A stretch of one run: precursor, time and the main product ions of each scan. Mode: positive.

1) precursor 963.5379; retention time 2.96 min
739.271 4
701.365 4
661.571 4
513.073 4
496.267 6
495.262 10
494.258 51
493.259 100
339.147 4
339.084 5
331.294 5
307.038 4
293.144 4
262.065 4

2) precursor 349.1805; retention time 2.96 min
349.178 9
318.150 15
317.150 100
286.127 17
285.123 57
258.128 8
257.128 35
243.112 15
240.095 6
229.131 7
215.118 6
215.081 7
212.105 6
200.104 6

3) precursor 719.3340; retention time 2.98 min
607.846 5
442.121 5
431.199 8
401.214 5
372.157 37
371.157 100
369.142 8
355.177 5
341.140 10
340.137 17
339.130 56
301.172 5
215.102 5
149.074 5

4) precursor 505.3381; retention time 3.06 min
505.336 100
464.206 9
416.101 9
337.218 9
307.157 10
293.220 10
233.092 10
227.015 10
223.083 9
221.030 9
169.060 11
167.089 9
153.088 9
130.081 10

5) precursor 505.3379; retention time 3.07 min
505.332 100
503.052 10
444.090 13
428.934 10
383.164 11
307.099 11
269.133 10
266.134 10
263.155 11
225.162 10
214.117 10
210.094 10
153.098 13
130.911 11

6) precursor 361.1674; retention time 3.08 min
361.162 27
332.170 11
331.165 57
318.155 11
317.151 41
286.128 11
285.122 100
274.194 10
257.128 67
243.113 14
229.134 19
212.107 28
186.080 11
109.102 10

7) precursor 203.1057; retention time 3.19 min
203.105 100
201.080 8
187.082 8
163.980 8
162.973 17
147.117 11
141.939 7
135.081 8
131.085 7
128.955 7
128.060 7
123.115 7
121.026 9
105.068 8

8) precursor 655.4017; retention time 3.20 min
653.387 7
653.320 7
640.306 6
528.004 7
454.948 7
340.196 16
339.193 100
336.170 6
319.114 6
298.110 6
259.084 6
257.127 6
225.157 7
137.092 6

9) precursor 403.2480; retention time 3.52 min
403.247 100
401.191 11
401.132 10
362.143 10
352.213 10
327.124 11
321.679 12
310.063 11
279.190 9
271.138 10
249.053 11
245.077 9
230.141 12
207.136 9

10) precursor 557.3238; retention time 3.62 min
557.320 100
555.298 12
541.328 14
540.316 31
539.311 23
512.326 12
485.264 10
329.217 8
319.125 24
307.127 16
209.090 11
206.121 8
165.076 11
136.039 23

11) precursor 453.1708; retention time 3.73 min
453.165 100
451.272 13
451.242 9
417.796 6
412.690 7
391.283 6
381.021 6
297.194 7
295.189 7
239.162 27
233.195 6
209.117 7
207.139 7
127.021 8

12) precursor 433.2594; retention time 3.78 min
416.210 38
415.213 72
415.182 44
402.224 38
352.209 54
335.000 50
329.186 48
303.114 46
222.141 37
182.107 40
152.078 44
135.081 71
119.085 100
107.081 44

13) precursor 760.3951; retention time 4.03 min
745.851 63
716.368 81
657.365 68
655.769 64
581.177 61
578.234 100
543.130 67
469.979 69
452.243 57
369.210 59
342.138 67
308.907 76
288.218 63
230.885 64

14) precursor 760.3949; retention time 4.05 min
760.390 100
732.383 2
717.381 2
716.364 3
703.369 3
658.361 2
641.278 2
611.294 2
550.268 6
493.254 2
469.241 3
411.158 2
342.137 2
105.068 1

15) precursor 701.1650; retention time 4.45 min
701.161 100
667.179 18
666.184 36
665.182 56
611.141 12
610.138 11
609.133 30
608.134 24
607.137 46
565.147 15
564.149 18
563.150 25
527.181 11
359.079 19

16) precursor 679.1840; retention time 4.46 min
679.182 100
643.198 20
623.136 18
621.144 29
359.095 14
338.069 15
201.069 47
201.029 17
184.043 51
166.031 15
157.081 23
140.055 18
130.001 14
121.102 41

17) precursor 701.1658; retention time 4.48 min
701.160 100
668.176 10
667.185 15
666.190 14
665.181 28
610.148 6
609.139 26
608.144 29
607.144 42
565.147 14
564.157 10
563.148 24
359.080 14
290.095 11

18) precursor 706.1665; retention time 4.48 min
706.162 21
704.157 68
703.160 100
702.160 32
668.182 16
667.186 35
666.190 19
665.181 25
610.141 17
609.141 58
608.139 21
607.156 22
565.148 40
563.152 19

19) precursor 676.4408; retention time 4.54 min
623.137 66
622.140 40
621.137 79
585.160 52
401.099 36
393.080 57
383.089 27
359.103 42
357.103 35
201.070 93
201.032 29
184.042 100
166.032 73
157.077 54

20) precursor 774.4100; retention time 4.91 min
774.403 100
770.490 4
731.387 7
570.339 4
565.717 6
564.277 7
521.680 5
457.214 4
430.887 4
414.864 4
403.211 5
356.152 4
320.149 5
260.107 4

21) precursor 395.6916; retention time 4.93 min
395.688 100
364.156 7
362.143 14
358.185 7
346.669 6
342.693 7
314.088 7
291.124 6
258.117 7
253.112 6
206.100 7
206.047 7
134.096 11
121.105 8

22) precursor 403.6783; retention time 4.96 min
403.674 100
354.168 6
352.160 11
321.125 7
287.083 6
285.077 5
278.117 6
269.120 6
223.008 7
189.072 6
188.151 6
135.100 6
121.098 6
93.070 6

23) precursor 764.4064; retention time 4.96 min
764.397 100
761.414 12
731.354 8
710.375 8
689.363 7
396.190 15
390.677 8
387.695 7
357.141 8
356.155 7
308.131 9
286.153 8
248.118 7
162.102 7

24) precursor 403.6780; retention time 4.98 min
403.674 100
352.663 10
352.160 17
346.154 8
344.102 9
321.128 7
287.082 9
285.072 6
256.110 7
189.132 6
184.019 6
178.079 7
133.090 6
122.110 6

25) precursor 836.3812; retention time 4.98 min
836.370 40
791.367 30
790.370 100
775.405 18
774.399 42
625.270 15
624.265 40
598.253 23
581.245 43
580.334 16
580.241 65
438.211 20
437.205 42
393.180 25

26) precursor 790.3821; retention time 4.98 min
790.376 100
777.870 11
765.425 8
762.372 12
752.429 14
681.853 9
596.242 10
403.162 9
393.190 8
392.212 9
381.218 8
376.164 8
278.113 8
139.024 8

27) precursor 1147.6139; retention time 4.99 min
774.395 3
773.388 3
772.905 4
772.398 15
771.896 24
771.397 21
403.674 3
397.683 3
397.189 3
396.692 9
396.189 46
395.688 100

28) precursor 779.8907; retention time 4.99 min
779.897 4
777.411 35
776.409 100
775.407 25
659.251 2
658.248 2
404.673 2
404.173 4
403.674 4

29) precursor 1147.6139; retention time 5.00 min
773.900 2
773.395 3
772.905 5
772.396 20
771.899 28
771.395 29
398.188 2
397.684 3
397.188 5
396.691 15
396.189 50
395.688 100

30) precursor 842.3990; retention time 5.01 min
822.376 3
796.385 10
792.370 3
776.407 14
775.406 56
774.940 3
774.536 4
774.403 100
752.354 4
628.275 4
586.256 6
564.271 4
443.212 4
439.211 4

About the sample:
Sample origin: Cyanobacteria
Mass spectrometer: maXis
Preparation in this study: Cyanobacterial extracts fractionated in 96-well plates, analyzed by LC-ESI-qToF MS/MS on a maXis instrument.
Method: LC-ESI-qToF MS/MS, maXis
Data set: Cyanobacteria
